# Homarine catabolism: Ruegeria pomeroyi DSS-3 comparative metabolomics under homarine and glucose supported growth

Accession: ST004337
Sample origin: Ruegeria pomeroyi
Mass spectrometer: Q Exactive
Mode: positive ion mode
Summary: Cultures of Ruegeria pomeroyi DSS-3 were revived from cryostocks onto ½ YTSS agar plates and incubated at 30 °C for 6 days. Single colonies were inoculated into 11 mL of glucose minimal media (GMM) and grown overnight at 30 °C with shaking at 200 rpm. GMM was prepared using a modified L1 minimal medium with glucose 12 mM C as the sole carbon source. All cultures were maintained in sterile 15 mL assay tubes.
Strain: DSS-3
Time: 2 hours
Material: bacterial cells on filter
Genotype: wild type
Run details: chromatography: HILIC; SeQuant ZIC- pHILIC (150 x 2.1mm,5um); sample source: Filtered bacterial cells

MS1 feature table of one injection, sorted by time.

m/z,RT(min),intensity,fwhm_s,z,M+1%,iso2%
538.1639,2.14,1.7e4,8,-,-,-
312.1652,2.16,1.5e5,7,-,-,-
267.1074,2.16,1.2e5,6,-,-,-
289.0894,2.16,9.6e4,6,-,-,-
156.1020,2.16,5.7e4,67,-,-,-
358.2071,2.16,3.9e4,6,-,-,-
209.1222,2.16,3.5e4,8,-,-,-
341.0933,2.16,3.0e4,5,-,-,-
184.0970,2.16,2.8e4,10,-,-,-
400.8876,2.16,2.6e4,15,-,-,-
280.1654,2.16,2.6e4,12,-,-,-
141.1022,2.16,2.2e4,4,-,-,-
159.0765,2.16,1.9e4,9,-,-,-
262.1242,2.16,1.8e4,9,-,-,-
427.1396,2.16,1.7e4,8,-,-,-
138.0914,2.17,1.9e5,14,-,-,-
300.1651,2.17,1.4e5,6,-,-,-
283.1387,2.17,6.9e4,6,-,-,-
133.0762,2.17,4.8e4,8,-,-,-
244.2636,2.17,3.5e4,50,-,-,-
226.2165,2.17,3.4e4,19,-,-,-
316.2846,2.17,3.4e4,12,-,-,-
231.1340,2.17,2.6e4,4,-,-,-
226.8433,2.17,1.8e4,7,-,-,-
151.0754,2.17,1.8e4,8,-,-,-
302.1962,2.19,2.3e4,13,-,-,-
176.1394,2.19,2.2e4,39,-,-,-
285.2000,2.19,1.9e4,8,-,-,-
140.0107,2.19,1.8e4,7,-,-,-
298.1495,2.20,1.3e5,6,-,-,-
229.1547,2.20,5.3e4,11,-,-,-
281.1232,2.20,5.0e4,5,-,-,-
181.0260,2.20,5.0e4,5,-,-,-
305.1227,2.20,2.3e4,6,-,-,-
297.1920,2.20,1.9e4,6,-,-,-
203.0915,2.20,1.7e4,10,-,-,-
228.0978,2.22,2.0e5,7,-,-,-
126.0551,2.22,1.8e5,6,-,-,-
208.1180,2.22,1.6e5,4,-,-,-
286.1495,2.22,1.0e5,6,-,-,-
203.1390,2.22,8.2e4,8,-,-,-
204.1232,2.22,7.5e4,7,-,-,-
173.0810,2.22,7.1e4,4,-,-,-
236.1493,2.22,6.8e4,5,-,-,-
227.1753,2.22,6.7e4,8,-,-,-
217.1071,2.22,6.3e4,5,-,-,-
136.1028,2.22,6.0e4,7,-,-,-
229.0473,2.22,5.9e4,5,-,-,-
316.1965,2.22,5.9e4,4,-,-,-
250.1285,2.22,5.7e4,6,-,-,-
155.1066,2.22,5.1e4,6,-,-,-
215.1390,2.22,4.5e4,4,-,-,-
87.0446,2.22,4.3e4,6,-,-,-
150.0551,2.22,4.3e4,4,-,-,-
243.0871,2.22,3.8e4,6,-,-,-
228.1229,2.22,3.7e4,5,-,-,-
134.0813,2.22,3.7e4,5,-,-,-
342.2023,2.22,3.2e4,29,-,-,-
233.1020,2.22,3.2e4,6,-,-,-
646.2911,2.22,3.2e4,7,-,-,-
187.1442,2.22,3.1e4,6,-,-,-
367.1726,2.22,3.0e4,6,-,-,-
128.0707,2.22,2.9e4,12,-,-,-
218.1388,2.22,2.8e4,8,-,-,-
165.1022,2.22,2.8e4,6,-,-,-
134.0901,2.22,2.7e4,11,-,-,-
214.1437,2.22,2.5e4,20,-,-,-
354.1758,2.22,2.4e4,4,-,-,-
315.1580,2.22,2.4e4,25,-,-,-
336.1648,2.22,2.1e4,7,-,-,-
199.1695,2.22,2.0e4,10,-,-,-
212.1645,2.22,2.0e4,18,-,-,-
246.1336,2.22,1.9e4,17,-,-,-
110.0604,2.24,2.0e5,7,-,-,-
99.0445,2.24,2.0e5,5,-,-,-
90.0555,2.24,1.7e5,5,-,-,-
314.1848,2.24,1.6e5,5,1,35,-
874.3479,2.24,1.6e5,7,1,36,-
132.1020,2.24,1.5e5,7,-,-,-
188.1281,2.24,1.5e5,5,-,-,-
138.0550,2.24,1.4e5,4,-,-,-
292.1389,2.24,1.3e5,4,-,-,-
269.0631,2.24,1.2e5,4,-,-,-
279.1338,2.24,1.2e5,5,-,-,-
142.1227,2.24,1.1e5,7,-,-,-
342.1760,2.24,1.1e5,4,-,-,-
152.0706,2.24,9.8e4,5,-,-,-
445.1832,2.24,9.6e4,8,2,33,-
265.1183,2.24,9.4e4,3,-,-,-
229.0708,2.24,8.5e4,5,-,-,-
192.0956,2.24,8.5e4,4,-,-,-
186.1125,2.24,8.5e4,4,-,-,-
183.1129,2.24,7.7e4,4,-,-,-
191.1107,2.24,7.5e4,29,-,-,-
328.1610,2.24,7.2e4,4,-,-,-
166.0863,2.24,6.9e4,6,-,-,-
268.1389,2.24,6.5e4,5,-,-,-
219.1228,2.24,5.9e4,4,-,-,-
290.1218,2.24,5.8e4,4,-,-,-
174.0550,2.24,5.7e4,6,-,-,-
253.1282,2.24,5.6e4,4,-,-,-
315.3006,2.24,5.5e4,37,-,-,-
233.1496,2.24,5.0e4,5,-,-,-
296.1350,2.24,4.7e4,5,-,-,-
610.2282,2.24,4.6e4,6,-,-,-
185.1173,2.24,4.5e4,4,-,-,-
443.1609,2.24,4.4e4,3,-,-,-
155.0703,2.24,4.3e4,5,-,-,-
359.2428,2.24,4.0e4,5,-,-,-
254.1598,2.24,4.0e4,3,-,-,-
86.0970,2.24,3.9e4,13,-,-,-
124.1122,2.24,3.9e4,7,-,-,-
890.3422,2.24,3.8e4,7,-,-,-
182.0812,2.24,3.7e4,6,-,-,-
266.1231,2.24,3.5e4,4,-,-,-
239.1126,2.24,3.5e4,3,-,-,-
454.1886,2.24,3.4e4,7,-,-,-
218.1023,2.24,3.2e4,5,-,-,-
198.1125,2.24,3.1e4,25,-,-,-
299.1625,2.24,2.9e4,8,-,-,-
216.1231,2.24,2.7e4,15,-,-,-
188.0920,2.24,2.6e4,7,-,-,-
131.0897,2.24,2.5e4,8,-,-,-
275.1753,2.24,2.3e4,13,-,-,-
109.0651,2.24,2.3e4,7,-,-,-
384.1861,2.24,2.2e4,4,-,-,-
160.0969,2.24,2.2e4,40,-,-,-
200.1281,2.24,2.1e4,17,-,-,-
130.0500,2.24,1.9e4,13,-,-,-
386.2171,2.24,1.9e4,6,-,-,-
139.0754,2.24,1.8e4,9,-,-,-
147.0553,2.24,1.6e4,7,-,-,-
172.0968,2.25,2.1e5,6,-,-,-
450.2488,2.25,1.0e5,5,-,-,-
223.1176,2.25,9.7e4,4,-,-,-
189.1233,2.25,6.7e4,5,-,-,-
82.0657,2.25,5.4e4,7,-,-,-
205.1073,2.25,4.7e4,5,-,-,-
131.1180,2.25,3.9e4,7,-,-,-
112.0760,2.25,3.9e4,47,-,-,-
858.3532,2.25,3.8e4,13,-,-,-
585.2866,2.25,3.6e4,11,-,-,-
318.1539,2.25,3.6e4,5,-,-,-
144.1019,2.25,3.3e4,10,-,-,-
233.1131,2.25,3.2e4,5,-,-,-
580.2171,2.25,2.6e4,6,-,-,-
219.1339,2.25,1.7e4,5,-,-,-
122.0715,2.27,1.3e5,4,-,-,-
140.0819,2.27,1.1e5,4,-,-,-
137.0823,2.27,5.8e4,7,-,-,-
136.0870,2.27,5.4e4,4,-,-,-
446.1910,2.27,5.1e4,8,-,-,-
158.0812,2.27,2.9e4,24,-,-,-
330.2638,2.27,2.2e4,23,-,-,-
624.2066,2.27,2.1e4,6,-,-,-
234.1337,2.27,2.1e4,11,-,-,-
154.0863,2.28,5.7e4,9,-,-,-
155.0338,2.28,3.4e4,5,-,-,-
150.0267,2.28,2.4e4,7,-,-,-
166.0499,2.28,2.1e4,37,-,-,-
123.0405,2.28,1.7e4,27,-,-,-
141.1135,2.30,1.8e5,184,-,-,-
279.0450,2.30,2.3e4,8,-,-,-
185.1283,2.30,2.2e4,32,-,-,-
610.3257,2.30,1.9e4,8,-,-,-
241.1045,2.30,1.6e4,8,-,-,-
225.2073,2.31,1.2e5,64,-,-,-
139.0179,2.31,4.8e4,30,-,-,-
257.0631,2.31,2.7e4,8,-,-,-
78.9563,2.31,1.8e4,50,-,-,-
120.0907,2.31,1.6e4,8,-,-,-
329.2798,2.33,3.3e4,46,-,-,-
355.3681,2.33,1.8e4,140,-,-,-
128.9536,2.34,6.7e4,43,-,-,-
164.0668,2.34,2.2e4,33,-,-,-
445.1650,2.36,2.1e4,28,-,-,-
259.1475,2.36,2.1e4,178,-,-,-
420.3320,2.36,1.7e4,12,-,-,-
209.1022,2.38,1.3e5,10,-,-,-
193.0948,2.38,3.5e4,24,-,-,-
202.2441,2.38,1.8e4,31,-,-,-
139.0502,2.39,3.8e4,7,-,-,-
122.0603,2.41,1.8e4,12,-,-,-
96.0448,2.42,9.5e4,10,-,-,-
276.1078,2.44,2.2e5,14,-,-,-
144.0655,2.44,6.1e4,78,-,-,-
62.9825,2.44,3.7e4,52,-,-,-
251.2231,2.44,1.7e4,22,-,-,-
242.1580,2.44,1.6e4,94,-,-,-
321.1657,2.45,3.3e4,13,-,-,-
218.9365,2.45,1.7e4,45,-,-,-
138.0663,2.47,2.2e5,4,-,-,-
100.0510,2.47,2.0e5,4,-,-,-
145.0972,2.47,2.0e5,4,-,-,-
127.0868,2.47,1.9e5,4,-,-,-
103.0870,2.47,1.9e5,4,-,-,-
108.0561,2.47,1.9e5,6,-,-,-
84.0562,2.47,1.9e5,4,-,-,-
153.0771,2.47,1.9e5,5,-,-,-
111.0556,2.47,1.8e5,4,-,-,-
